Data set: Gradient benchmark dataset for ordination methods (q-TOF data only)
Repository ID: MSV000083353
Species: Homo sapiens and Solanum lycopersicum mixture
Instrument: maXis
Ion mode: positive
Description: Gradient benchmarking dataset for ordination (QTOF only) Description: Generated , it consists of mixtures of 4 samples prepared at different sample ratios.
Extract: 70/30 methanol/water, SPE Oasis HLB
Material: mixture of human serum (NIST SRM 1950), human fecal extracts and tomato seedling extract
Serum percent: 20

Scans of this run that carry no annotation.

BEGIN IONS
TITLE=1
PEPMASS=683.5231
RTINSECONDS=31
401.2642 100
402.2675 25
683.5190 12
125.0220 7
403.2869 5
END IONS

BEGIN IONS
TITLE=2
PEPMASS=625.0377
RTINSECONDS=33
622.0290 100
623.0322 33
540.0056 14
477.9895 6
558.0175 5
END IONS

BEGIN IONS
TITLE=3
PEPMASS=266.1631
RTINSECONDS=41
123.0433 100
136.0618 66
222.1114 35
112.1123 23
145.0289 17
165.0534 16
177.0563 12
152.0569 11
137.0477 9
124.0447 7
END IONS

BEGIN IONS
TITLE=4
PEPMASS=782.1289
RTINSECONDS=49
144.0809 100
622.0289 25
145.0838 12
161.1077 11
623.0334 4
END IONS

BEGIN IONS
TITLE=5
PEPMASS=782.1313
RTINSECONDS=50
144.0798 100
622.0290 17
145.0829 12
161.1075 8
END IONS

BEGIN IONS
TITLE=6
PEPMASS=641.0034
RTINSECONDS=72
602.0238 100
603.0364 14
622.0332 11
542.0021 9
585.1423 8
339.2327 7
562.0214 6
540.0059 5
582.0209 5
617.9700 5
END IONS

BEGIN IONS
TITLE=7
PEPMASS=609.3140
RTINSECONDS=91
609.3094 100
303.0562 11
304.0533 6
END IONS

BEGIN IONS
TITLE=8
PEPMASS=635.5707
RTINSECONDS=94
633.1431 100
331.1013 56
622.0269 46
303.0433 27
395.0247 20
377.0107 17
324.0257 15
332.1091 9
219.0263 8
623.0352 8
END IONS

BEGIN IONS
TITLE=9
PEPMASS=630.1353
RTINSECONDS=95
303.0484 100
331.1010 95
395.0268 33
325.0357 33
377.0197 27
503.0588 26
324.0268 24
419.0323 21
219.0158 18
485.0404 17
END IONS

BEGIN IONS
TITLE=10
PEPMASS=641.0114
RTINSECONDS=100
602.0231 100
582.0106 24
603.0281 22
540.0125 17
538.0203 12
637.9938 11
601.9578 11
622.0138 10
393.9701 9
617.9655 6
END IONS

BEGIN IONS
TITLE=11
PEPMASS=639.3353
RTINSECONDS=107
602.0252 100
222.1132 69
293.1869 19
603.0275 17
639.3411 17
518.0000 17
582.0164 15
540.0180 12
562.0093 12
622.0242 10
END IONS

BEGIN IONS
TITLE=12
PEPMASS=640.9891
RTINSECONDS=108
602.0194 100
222.1110 34
639.3388 21
293.1798 20
219.1508 20
603.0193 14
150.0896 13
582.0193 12
291.1678 11
540.0168 8
END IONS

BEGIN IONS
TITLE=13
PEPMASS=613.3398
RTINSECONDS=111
613.3427 100
303.0526 20
304.0526 8
339.2163 6
203.0846 4
334.1680 4
367.1386 4
335.1643 3
END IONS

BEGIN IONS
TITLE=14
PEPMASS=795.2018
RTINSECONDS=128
263.1400 100
110.0719 49
264.1397 21
310.1371 20
492.2221 14
729.9368 13
350.1452 13
792.3521 12
209.1037 12
421.1907 11
END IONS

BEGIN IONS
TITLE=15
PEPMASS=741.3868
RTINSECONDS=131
741.3857 100
622.0479 4
603.0358 3
484.4443 3
340.2376 3
140.0748 3
430.9892 3
274.0739 2
END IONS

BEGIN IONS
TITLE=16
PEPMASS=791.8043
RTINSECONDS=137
263.1386 100
110.0719 35
264.1415 23
310.1389 15
311.1375 15
372.1657 11
155.0844 10
729.9336 10
464.2149 9
492.2208 9
END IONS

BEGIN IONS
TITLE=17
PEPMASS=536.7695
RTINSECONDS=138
527.7640 100
528.2639 43
414.3353 42
112.0743 36
528.7672 24
479.1357 15
145.0505 10
415.3437 8
149.0987 7
124.1097 7
END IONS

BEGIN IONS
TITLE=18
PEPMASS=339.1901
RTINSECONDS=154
164.0701 100
136.0749 65
165.0726 12
182.0789 11
137.0782 5
END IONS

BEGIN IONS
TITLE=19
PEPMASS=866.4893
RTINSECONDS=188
866.4890 100
622.0197 1
END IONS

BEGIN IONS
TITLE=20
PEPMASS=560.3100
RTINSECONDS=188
558.3783 100
560.3120 71
416.3502 68
527.7633 57
363.0580 46
528.7650 33
528.2721 33
536.7529 32
470.7332 30
237.0305 27
END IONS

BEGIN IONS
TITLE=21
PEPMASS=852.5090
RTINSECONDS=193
852.5091 100
850.4935 7
END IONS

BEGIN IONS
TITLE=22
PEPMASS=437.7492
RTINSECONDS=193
416.3525 100
398.3405 44
417.3542 40
161.1346 20
255.2114 14
273.2215 13
399.3407 11
97.0274 11
437.7485 10
380.3318 10
END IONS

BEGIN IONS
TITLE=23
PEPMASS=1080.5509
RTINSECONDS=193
852.5084 100
853.5107 42
854.5158 12
END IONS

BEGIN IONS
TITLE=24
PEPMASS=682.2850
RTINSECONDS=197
221.0804 100
207.0649 36
222.0843 13
179.0696 11
147.0438 9
623.2104 7
208.0688 6
682.2858 6
177.0548 5
175.0388 4
END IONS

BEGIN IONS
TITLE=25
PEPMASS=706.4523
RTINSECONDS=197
706.4520 100
644.0125 1
704.4374 1
END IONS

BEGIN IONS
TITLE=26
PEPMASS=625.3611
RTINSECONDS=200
622.0285 100
623.0316 30
540.0060 15
477.9889 6
558.0159 5
468.2477 4
END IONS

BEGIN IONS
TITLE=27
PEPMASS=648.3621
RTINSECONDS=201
648.3618 100
133.0853 6
645.3601 4
177.1127 4
144.0773 3
645.8513 3
646.3578 2
166.0905 2
283.1711 1
188.1025 1
END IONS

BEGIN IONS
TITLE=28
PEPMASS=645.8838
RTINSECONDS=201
133.0854 100
177.1109 77
221.1368 29
144.0771 25
89.0581 23
188.1018 17
283.1730 15
134.0901 15
178.1142 14
175.0963 14
END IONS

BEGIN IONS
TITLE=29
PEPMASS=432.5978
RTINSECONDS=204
430.3293 100
128.0702 22
161.1312 9
273.2211 8
255.2086 7
133.0852 4
END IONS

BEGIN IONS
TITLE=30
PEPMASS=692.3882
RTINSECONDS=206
692.3876 100
689.3767 4
133.0848 4
177.1113 3
144.0763 3
689.8814 3
166.0898 2
690.3855 2
221.1391 1
188.1028 1
END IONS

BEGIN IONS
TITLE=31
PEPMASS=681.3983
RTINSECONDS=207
133.0854 100
177.1118 64
89.0599 33
221.1373 20
144.0763 13
283.1739 12
131.0691 10
117.0920 9
166.0923 8
178.1133 8
END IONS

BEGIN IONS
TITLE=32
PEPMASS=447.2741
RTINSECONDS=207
430.3305 100
431.3352 22
128.0696 17
133.0856 8
273.2195 7
89.0611 5
255.2113 5
161.1335 4
END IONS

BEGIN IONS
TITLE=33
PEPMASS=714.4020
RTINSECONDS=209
714.4007 100
133.0854 4
711.3977 3
177.1109 3
711.8917 2
188.1027 2
144.0777 2
166.0890 2
251.0887 1
221.1376 1
END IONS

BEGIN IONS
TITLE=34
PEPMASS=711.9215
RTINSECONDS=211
177.1113 100
133.0859 76
251.0876 43
221.1388 36
134.0885 31
175.0943 26
166.0892 25
283.1798 25
131.0688 21
177.0526 17
END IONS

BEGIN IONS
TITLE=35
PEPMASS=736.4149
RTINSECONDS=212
736.4130 100
733.4084 5
177.1107 4
133.0842 4
144.0767 3
733.9074 3
166.0901 2
734.4171 2
188.1035 1
221.1385 1
END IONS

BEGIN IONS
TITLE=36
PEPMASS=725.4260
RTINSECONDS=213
133.0850 100
177.1108 81
221.1363 40
283.1746 31
134.0903 18
243.1202 15
89.0623 14
135.1012 12
117.0875 11
166.0871 11
END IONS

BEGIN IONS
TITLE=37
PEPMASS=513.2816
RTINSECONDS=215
513.2792 100
511.6098 54
511.2752 49
133.0849 26
177.1118 21
233.0680 17
277.0960 14
207.0526 13
251.0797 11
240.1119 9
END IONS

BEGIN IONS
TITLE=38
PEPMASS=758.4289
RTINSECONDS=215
758.4266 100
133.0852 8
177.1127 6
144.0769 5
188.1012 4
755.4194 4
755.9219 4
89.0592 3
221.1406 3
283.1740 2
END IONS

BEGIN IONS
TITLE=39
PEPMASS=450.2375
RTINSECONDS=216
325.1531 100
326.1579 23
430.3302 17
310.1310 7
431.3360 5
250.1078 4
END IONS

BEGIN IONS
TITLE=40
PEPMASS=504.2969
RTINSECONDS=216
133.0853 100
89.0593 50
177.1104 44
102.0686 15
221.1364 12
283.1773 10
393.2000 8
331.1638 7
239.1479 7
243.1231 7
END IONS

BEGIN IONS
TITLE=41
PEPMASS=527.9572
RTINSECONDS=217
527.9550 100
526.2852 41
525.9495 38
133.0850 16
177.1104 11
251.0802 9
277.0951 6
166.0904 5
144.0753 5
188.1012 5
END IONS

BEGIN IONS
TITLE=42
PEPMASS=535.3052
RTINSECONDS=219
133.0848 100
177.1104 85
89.0591 34
221.1366 26
144.0766 25
166.0886 19
251.0795 18
188.1003 17
152.0597 15
174.0736 15
END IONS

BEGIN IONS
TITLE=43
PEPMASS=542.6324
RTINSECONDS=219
542.6311 100
540.9587 30
540.6234 30
133.0855 12
177.1110 9
144.0764 7
166.0890 6
188.1023 5
207.0529 4
221.1364 4
END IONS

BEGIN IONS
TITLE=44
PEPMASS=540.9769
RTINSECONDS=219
133.0855 100
177.1106 76
144.0768 67
166.0898 42
188.1016 40
251.0764 31
277.0950 31
89.0603 26
221.1383 24
233.0695 23
END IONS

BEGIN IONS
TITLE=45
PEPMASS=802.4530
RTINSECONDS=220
802.4531 100
133.0850 21
177.1102 13
221.1366 9
188.1014 9
166.0904 7
799.9446 6
144.0761 4
799.4610 4
89.0567 3
END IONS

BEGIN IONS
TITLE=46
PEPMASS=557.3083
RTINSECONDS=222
557.3057 100
555.3004 32
555.6349 29
133.0848 14
177.1115 13
144.0771 8
166.0889 7
188.1041 6
221.1385 4
89.0594 4
END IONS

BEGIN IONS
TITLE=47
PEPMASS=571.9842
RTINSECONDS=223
571.9816 100
570.3107 28
569.9763 23
177.1104 15
133.0851 14
188.1024 8
166.0887 7
144.0766 6
210.1166 4
277.0935 4
END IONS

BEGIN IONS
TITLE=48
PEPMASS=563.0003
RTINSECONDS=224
133.0852 100
177.1114 81
144.0763 36
221.1366 30
166.0903 29
188.1040 27
89.0598 27
196.0838 15
199.0935 11
393.2090 11
END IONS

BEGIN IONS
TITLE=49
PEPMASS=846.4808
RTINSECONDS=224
846.4772 100
133.0867 20
177.1131 16
843.4675 16
221.1390 11
843.9638 9
188.0990 7
842.4579 6
844.4863 6
144.0760 5
END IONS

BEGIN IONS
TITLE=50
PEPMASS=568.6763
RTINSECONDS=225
133.0855 100
177.1116 73
221.1374 33
188.1019 22
210.1152 18
89.0603 18
277.0927 18
102.0683 17
218.0981 17
283.1754 17
END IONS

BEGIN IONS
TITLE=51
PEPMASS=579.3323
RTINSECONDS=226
133.0856 100
177.1115 79
89.0595 27
221.1356 26
144.0768 15
166.0920 15
188.1023 15
124.0796 15
375.1975 12
134.0876 12
END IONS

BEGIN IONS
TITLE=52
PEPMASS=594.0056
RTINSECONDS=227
133.0851 100
177.1122 97
144.0767 43
221.1391 40
166.0916 34
89.0609 29
188.1032 26
210.1152 18
283.1758 18
481.2614 12
END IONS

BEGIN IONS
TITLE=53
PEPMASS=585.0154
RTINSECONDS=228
133.0849 100
177.1114 67
144.0782 22
221.1355 21
102.0680 17
481.2628 16
89.0588 16
525.2860 16
569.3086 15
349.1819 14
END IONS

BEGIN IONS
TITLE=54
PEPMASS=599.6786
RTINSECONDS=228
133.0848 100
177.1127 98
144.0771 55
188.1028 51
166.0885 38
221.1377 33
89.0593 24
210.1134 20
232.1272 18
283.1750 17
END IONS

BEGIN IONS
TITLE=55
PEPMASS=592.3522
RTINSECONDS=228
133.0847 100
177.1114 84
89.0599 39
221.1386 29
283.1763 20
144.0773 19
166.0908 18
188.1015 12
437.2385 11
218.1001 10
END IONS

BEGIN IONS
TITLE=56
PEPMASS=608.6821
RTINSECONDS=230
133.0857 100
177.1108 78
89.0610 41
221.1374 31
166.0883 25
330.0946 23
283.1760 21
188.1021 20
144.0777 16
419.2257 14
END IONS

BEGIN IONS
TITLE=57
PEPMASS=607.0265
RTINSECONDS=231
133.0857 100
177.1115 63
89.0602 32
221.1347 20
330.0934 17
358.1902 15
357.1764 12
144.0768 12
482.1396 10
166.0891 10
END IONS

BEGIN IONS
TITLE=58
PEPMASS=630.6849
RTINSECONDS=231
630.6833 100
133.0849 26
628.6773 19
177.1121 18
629.0129 17
144.0762 11
166.0907 9
188.1014 9
221.1380 6
210.1165 6
END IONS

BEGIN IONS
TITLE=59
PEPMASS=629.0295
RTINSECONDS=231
133.0852 100
177.1118 88
188.1029 59
144.0770 53
166.0901 50
221.1387 43
210.1161 27
613.3413 19
283.1721 18
232.1276 17
END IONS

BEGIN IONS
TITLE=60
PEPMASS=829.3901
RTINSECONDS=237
250.1541 100
251.1565 17
829.3884 14
338.1850 13
356.1958 11
310.1885 10
146.0597 7
723.3477 7
312.2081 5
END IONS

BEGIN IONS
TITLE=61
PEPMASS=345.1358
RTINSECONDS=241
201.0443 100
166.0766 59
165.0691 23
203.0426 21
202.0500 12
167.0801 7
END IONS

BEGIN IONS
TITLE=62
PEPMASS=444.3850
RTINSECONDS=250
444.3808 100
145.1024 15
106.0619 9
273.2256 8
274.0946 7
124.0745 7
84.0798 7
408.1956 6
251.1846 6
188.9581 6
END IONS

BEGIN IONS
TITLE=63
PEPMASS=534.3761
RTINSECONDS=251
474.3564 100
534.3793 38
456.3461 36
427.3205 31
299.2371 29
475.3606 29
317.2433 22
516.3588 12
281.2224 12
161.0970 12
END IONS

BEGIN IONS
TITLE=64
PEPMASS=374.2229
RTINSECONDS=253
250.1433 100
249.1377 71
235.1231 60
221.1064 38
251.1478 25
220.0943 14
206.0801 11
236.1198 9
353.9688 6
229.9213 6
END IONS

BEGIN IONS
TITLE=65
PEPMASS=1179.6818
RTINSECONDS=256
437.3044 100
455.3139 92
453.2981 57
481.2937 57
419.2937 40
391.2984 37
187.1481 33
456.3159 33
438.3081 33
409.3076 33
END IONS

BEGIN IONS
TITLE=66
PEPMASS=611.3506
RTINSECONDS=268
168.1001 100
293.1863 61
275.1740 49
150.0907 40
294.1884 14
169.1066 14
233.1614 12
194.0837 9
180.1036 8
321.2530 8
END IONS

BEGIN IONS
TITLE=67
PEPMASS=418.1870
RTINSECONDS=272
244.0947 100
289.1291 52
130.0643 41
245.0947 18
290.1319 8
243.0866 5
119.0466 4
END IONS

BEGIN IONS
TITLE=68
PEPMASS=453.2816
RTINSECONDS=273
453.2801 100
351.2464 14
433.2257 10
451.2302 7
375.2483 7
177.0881 6
159.0867 6
451.2663 6
223.1007 5
352.2693 5
END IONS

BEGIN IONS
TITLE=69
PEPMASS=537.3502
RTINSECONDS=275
156.0761 100
110.0713 52
492.3206 32
493.3209 21
528.3414 20
510.3418 19
494.3167 12
337.2451 12
227.1402 10
529.3508 10
END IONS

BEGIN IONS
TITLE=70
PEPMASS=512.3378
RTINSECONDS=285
184.0724 100
512.3411 16
104.1063 10
109.1025 10
185.0749 7
151.1079 5
430.3340 5
494.3184 5
199.0381 4
440.2589 4
END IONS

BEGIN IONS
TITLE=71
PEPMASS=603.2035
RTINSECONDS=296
480.1290 100
406.0941 30
479.1226 30
481.1311 19
478.1180 14
135.0455 9
315.0472 8
182.0798 7
126.0921 7
337.1935 7
END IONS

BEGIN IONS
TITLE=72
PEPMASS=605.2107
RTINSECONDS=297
480.1298 100
481.1315 28
315.0503 12
406.0930 8
482.1383 5
479.1227 5
END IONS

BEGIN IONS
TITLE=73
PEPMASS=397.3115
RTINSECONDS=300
113.9669 100
145.1001 98
133.9721 94
379.3009 88
133.1007 83
115.9595 68
109.1036 67
101.0637 57
257.1862 56
107.0835 55
END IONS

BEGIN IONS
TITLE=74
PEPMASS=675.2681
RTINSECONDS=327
675.2661 100
660.2406 20
661.2516 11
645.2484 8
555.1917 7
643.2493 5
644.2479 5
617.2477 4
574.1998 3
646.2538 3
END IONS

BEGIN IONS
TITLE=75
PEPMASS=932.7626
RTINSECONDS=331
187.1075 100
129.1012 14
209.0918 10
188.1105 9
499.2892 9
298.1372 6
242.1861 5
316.1507 5
84.0821 4
END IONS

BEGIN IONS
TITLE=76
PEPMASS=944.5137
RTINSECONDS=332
201.1223 100
129.1026 15
202.1240 12
499.2896 11
187.1084 9
201.0892 7
110.0950 7
315.1748 6
185.1232 6
300.1529 6
END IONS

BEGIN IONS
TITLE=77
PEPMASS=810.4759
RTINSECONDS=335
354.1188 100
196.0965 39
372.1300 33
810.4750 29
355.1210 13
178.0859 11
373.1255 11
205.1946 10
356.1174 8
354.0771 7
END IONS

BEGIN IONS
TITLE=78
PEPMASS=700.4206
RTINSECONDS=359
308.1245 100
286.1418 16
413.2276 10
309.1290 9
308.0638 8
365.0993 6
184.0754 6
414.2769 6
355.2176 6
82.0679 6
END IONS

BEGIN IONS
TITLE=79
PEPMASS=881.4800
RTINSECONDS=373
437.1911 100
438.1953 21
445.2900 19
446.2961 8
427.2818 4
END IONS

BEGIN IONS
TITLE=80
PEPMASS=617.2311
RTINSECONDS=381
617.2287 100
300.9900 36
282.9794 28
317.1806 27
540.0029 27
264.9686 19
335.1883 19
477.9906 14
393.9696 14
558.0136 14
END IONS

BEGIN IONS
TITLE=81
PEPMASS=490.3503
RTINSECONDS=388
184.0712 100
104.1061 35
196.0610 11
178.0487 9
124.9999 8
490.3494 8
144.1012 6
177.1638 5
187.1458 5
132.1024 5
END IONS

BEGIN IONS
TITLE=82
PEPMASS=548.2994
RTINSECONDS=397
548.2937 100
530.2986 13
180.0998 9
300.1805 7
512.2721 7
531.2899 5
165.1240 5
546.3212 5
184.0731 5
259.1822 4
END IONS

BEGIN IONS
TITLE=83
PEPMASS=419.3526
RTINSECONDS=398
270.1375 100
284.1557 28
256.1222 16
344.1763 11
342.1539 8
161.1314 7
257.1321 6
300.1158 5
271.1399 5
242.1095 5
END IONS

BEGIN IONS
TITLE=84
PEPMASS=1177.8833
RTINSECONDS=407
357.2772 100
358.2808 24
375.2880 16
785.5904 8
339.2667 6
786.5941 4
END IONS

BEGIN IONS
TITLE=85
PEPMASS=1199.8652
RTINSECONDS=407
415.2802 100
416.2839 25
807.5721 11
433.2915 7
808.5749 5
END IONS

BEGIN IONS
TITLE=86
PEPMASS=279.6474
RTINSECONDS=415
184.0727 100
216.9768 44
104.1071 36
172.9519 31
136.9292 30
124.9985 27
190.9619 23
228.9787 23
154.9412 20
198.9675 19
END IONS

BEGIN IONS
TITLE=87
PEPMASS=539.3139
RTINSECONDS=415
483.2475 100
104.1068 50
337.2736 23
146.9814 20
184.0726 18
337.2056 11
502.3317 10
473.1966 10
484.2517 6
240.0998 6
END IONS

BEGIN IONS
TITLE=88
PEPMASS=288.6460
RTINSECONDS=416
184.0729 100
214.9389 59
256.0008 49
104.1047 21
188.9224 19
240.0975 17
252.9547 14
130.9953 14
181.0227 12
140.9833 12
END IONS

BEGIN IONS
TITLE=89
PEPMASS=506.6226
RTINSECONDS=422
184.0729 100
104.1055 15
268.2950 13
349.2011 12
331.1949 10
451.2190 10
337.2664 10
490.3165 9
489.2898 8
211.1501 8
END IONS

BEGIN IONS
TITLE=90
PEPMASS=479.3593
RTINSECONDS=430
144.0793 100
165.0901 71
348.2882 53
104.1076 17
142.0854 16
205.1248 12
311.2533 11
178.0946 10
479.3617 10
203.1089 10
END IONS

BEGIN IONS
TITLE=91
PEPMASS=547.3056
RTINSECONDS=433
184.0724 100
532.2994 73
492.3066 35
493.3100 18
339.2662 12
185.0735 11
340.2701 10
514.2883 10
504.2797 10
147.1158 9
END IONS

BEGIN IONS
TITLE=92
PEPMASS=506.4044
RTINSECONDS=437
506.4039 100
104.1067 86
132.1010 19
105.1100 7
337.2702 4
END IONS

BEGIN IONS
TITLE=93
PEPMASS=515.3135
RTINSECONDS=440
459.2465 100
104.1067 39
313.2740 28
146.9814 24
478.3258 10
184.0732 6
240.0996 4
END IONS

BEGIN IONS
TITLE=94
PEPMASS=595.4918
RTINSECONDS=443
309.2369 100
300.9883 35
282.9809 33
310.2382 23
267.1175 17
313.2056 13
369.2305 12
331.2118 11
119.0871 10
184.0737 9
END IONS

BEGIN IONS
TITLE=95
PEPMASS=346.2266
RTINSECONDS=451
98.9750 100
307.1572 41
116.9871 41
323.1897 27
305.1777 20
134.9991 18
265.1479 17
95.0874 16
153.0091 15
283.1522 15
END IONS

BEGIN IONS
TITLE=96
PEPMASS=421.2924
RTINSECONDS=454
421.2897 100
419.2719 13
107.0852 8
145.0988 8
173.1309 7
213.1650 6
165.0878 5
282.1393 5
313.2041 5
386.3407 5
END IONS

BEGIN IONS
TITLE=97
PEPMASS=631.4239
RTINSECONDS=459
335.1889 100
353.2001 45
317.1767 21
336.1920 17
354.2018 9
END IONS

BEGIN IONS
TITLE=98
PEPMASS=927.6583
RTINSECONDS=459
335.1880 100
353.1989 76
595.4023 29
317.1779 17
336.1924 16
371.2086 13
613.4147 12
596.4073 12
631.4225 10
354.2011 9
END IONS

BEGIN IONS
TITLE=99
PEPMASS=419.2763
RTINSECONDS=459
335.1888 100
419.2751 74
353.1966 34
317.1765 23
417.2616 19
191.1065 17
151.0752 13
336.1908 13
177.0896 9
205.1234 8
END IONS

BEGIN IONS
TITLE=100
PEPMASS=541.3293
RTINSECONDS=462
485.2631 100
104.1071 40
339.2885 22
146.9808 18
504.3419 9
184.0729 9
475.2087 6
486.2657 5
216.9777 5
END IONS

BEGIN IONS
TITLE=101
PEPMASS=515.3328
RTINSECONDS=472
515.3274 100
497.3231 50
498.3221 19
513.3522 6
349.1657 6
151.0695 5
234.1033 5
181.0986 5
194.9915 5
367.1725 4
END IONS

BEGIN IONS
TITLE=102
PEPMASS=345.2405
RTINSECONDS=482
343.3104 100
345.2412 10
160.1019 5
END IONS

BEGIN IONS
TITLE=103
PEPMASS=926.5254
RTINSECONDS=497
371.1382 100
484.2229 97
597.3070 76
456.2264 46
171.1113 40
668.3488 37
485.2395 31
343.1434 30
739.3802 24
260.1582 22
END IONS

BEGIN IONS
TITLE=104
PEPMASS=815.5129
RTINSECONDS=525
815.5151 100
184.0731 2
524.3815 2
546.3405 1
319.2176 1
104.1053 1
485.2617 1
525.3723 1
491.3226 1
177.1101 1
END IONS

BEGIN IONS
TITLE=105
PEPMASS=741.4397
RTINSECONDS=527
741.4402 100
367.2159 2
683.4254 2
184.0733 2
413.2233 2
415.2332 1
309.1689 1
104.1083 1
684.4582 1
410.2616 1
END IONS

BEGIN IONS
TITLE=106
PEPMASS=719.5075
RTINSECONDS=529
391.2456 100
351.2516 41
392.2512 20
352.2543 7
717.3846 6
353.2625 5
331.2202 4
END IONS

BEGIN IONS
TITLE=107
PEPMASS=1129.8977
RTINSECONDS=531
359.2940 100
360.2972 24
341.2836 15
323.2729 5
END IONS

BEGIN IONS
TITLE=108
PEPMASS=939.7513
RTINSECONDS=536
639.4875 100
357.2308 47
640.4911 37
339.2205 15
375.2424 12
358.2341 8
641.4944 7
END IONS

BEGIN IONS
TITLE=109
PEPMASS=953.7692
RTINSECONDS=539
639.4885 100
357.2311 100
653.5027 89
640.4902 41
654.5062 34
339.2209 28
375.2411 25
336.1760 17
358.2364 15
655.5113 8
END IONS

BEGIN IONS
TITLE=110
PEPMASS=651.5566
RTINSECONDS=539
351.2497 100
337.2707 77
352.2530 21
336.1751 18
338.2730 13
323.2575 12
355.1928 10
339.2206 10
357.2325 8
337.1805 6
END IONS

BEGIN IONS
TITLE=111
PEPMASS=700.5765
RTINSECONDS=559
363.2863 100
360.2785 29
360.7802 12
190.1297 8
364.2897 8
199.1352 5
END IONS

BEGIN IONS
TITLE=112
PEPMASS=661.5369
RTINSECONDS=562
321.2386 100
322.2420 20
363.2870 17
END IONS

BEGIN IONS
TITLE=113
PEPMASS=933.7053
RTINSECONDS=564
635.4545 100
636.4581 38
355.2144 31
373.2250 10
637.4612 8
337.2040 8
356.2173 6
END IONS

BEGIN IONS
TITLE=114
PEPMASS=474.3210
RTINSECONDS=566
196.0598 100
178.0492 52
160.0386 15
197.0626 10
134.0599 9
153.0416 5
179.0523 4
END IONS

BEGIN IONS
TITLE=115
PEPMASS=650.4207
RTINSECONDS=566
371.1870 100
373.1859 26
350.1530 25
372.1878 22
370.1893 19
353.1771 18
321.2391 15
215.0578 13
355.1751 10
271.0849 10
END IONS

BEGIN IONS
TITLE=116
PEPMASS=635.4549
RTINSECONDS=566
355.2152 100
321.2387 31
373.2250 29
337.2053 26
356.2160 20
635.4539 12
184.0709 6
322.2408 6
374.2250 4
END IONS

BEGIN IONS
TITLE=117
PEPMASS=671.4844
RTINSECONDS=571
373.2337 100
374.2388 25
321.2397 18
375.2400 5
END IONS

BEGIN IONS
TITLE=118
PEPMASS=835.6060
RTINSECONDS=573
485.3586 100
486.3628 29
373.2337 17
484.3508 16
374.2389 5
487.3662 4
END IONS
